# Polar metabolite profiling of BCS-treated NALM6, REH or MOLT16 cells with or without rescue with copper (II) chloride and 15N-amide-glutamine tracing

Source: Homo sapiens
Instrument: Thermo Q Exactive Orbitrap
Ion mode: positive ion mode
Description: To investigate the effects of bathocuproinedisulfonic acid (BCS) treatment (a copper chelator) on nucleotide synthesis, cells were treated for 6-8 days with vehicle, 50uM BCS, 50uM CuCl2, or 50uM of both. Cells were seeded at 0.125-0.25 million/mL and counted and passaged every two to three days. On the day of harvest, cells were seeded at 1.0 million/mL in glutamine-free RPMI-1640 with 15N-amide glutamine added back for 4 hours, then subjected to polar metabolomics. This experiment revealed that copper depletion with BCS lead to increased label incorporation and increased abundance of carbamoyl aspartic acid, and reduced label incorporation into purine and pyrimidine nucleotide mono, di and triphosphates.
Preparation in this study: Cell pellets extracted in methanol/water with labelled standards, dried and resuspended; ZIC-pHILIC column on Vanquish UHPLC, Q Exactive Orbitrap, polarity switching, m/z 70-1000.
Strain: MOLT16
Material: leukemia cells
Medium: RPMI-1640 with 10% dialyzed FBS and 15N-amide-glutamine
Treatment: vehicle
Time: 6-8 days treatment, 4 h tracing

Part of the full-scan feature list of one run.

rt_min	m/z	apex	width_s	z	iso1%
19.83	580.812	8.9e4	14	-	-
19.83	662.731	8.1e4	14	-	-
19.86	372.829	7.8e5	15	-	-
19.86	494.768	3.9e5	14	-	-
19.86	350.847	2.3e5	15	-	-
19.86	600.732	1.8e5	14	-	-
19.86	534.762	1.6e5	14	-	-
19.86	434.829	1.5e5	15	-	-
19.86	702.747	1.2e5	11	-	-
19.86	618.765	1.1e5	14	-	-
19.86	518.813	1.0e5	14	-	-
19.86	680.764	9.7e4	15	-	-
19.86	578.751	9.1e4	14	-	-
19.86	640.748	8.5e4	14	-	-
19.86	144.922	8.4e4	14	-	-
19.86	684.712	8.0e4	14	-	-
19.88	143.040	2.8e5	33	-	-
19.88	472.786	1.4e5	14	-	-
19.88	616.703	1.3e5	12	-	-
19.88	534.787	9.7e4	12	-	-
19.88	594.726	8.8e4	11	-	-
19.88	496.767	8.3e4	12	-	-
19.91	428.795	4.3e5	12	-	-
19.91	250.051	1.5e5	18	-	-
19.91	328.865	1.0e5	14	-	-
19.91	696.738	9.8e4	12	-	-
19.91	596.787	9.2e4	14	-	-
19.91	656.723	8.3e4	12	-	-
19.91	430.793	8.1e4	12	-	-
19.93	510.742	3.0e5	11	-	-
19.93	512.805	1.4e5	14	-	-
19.93	282.146	1.0e5	17	-	-
19.93	718.721	1.0e5	11	-	-
19.96	200.894	8.9e5	12	-	-
19.96	212.095	6.9e5	35	-	-
19.96	388.803	5.5e5	12	-	-
19.96	164.067	2.6e5	32	-	-
19.96	366.821	2.1e5	11	-	-
19.96	324.829	1.9e5	11	-	-
19.96	450.804	1.4e5	12	-	-
19.96	466.778	1.4e5	9	-	-
19.96	550.736	1.2e5	12	-	-
19.96	734.696	9.2e4	9	-	-
19.96	344.839	8.3e4	9	-	-
19.96	678.701	7.9e4	12	-	-
19.98	80.954	1.4e5	15	-	-
19.98	161.905	1.2e5	11	-	-
19.98	446.768	9.8e4	9	-	-
19.98	632.677	9.8e4	11	-	-
19.98	712.713	9.6e4	9	-	-
19.98	634.740	9.4e4	11	-	-
19.98	512.740	9.2e4	11	-	-
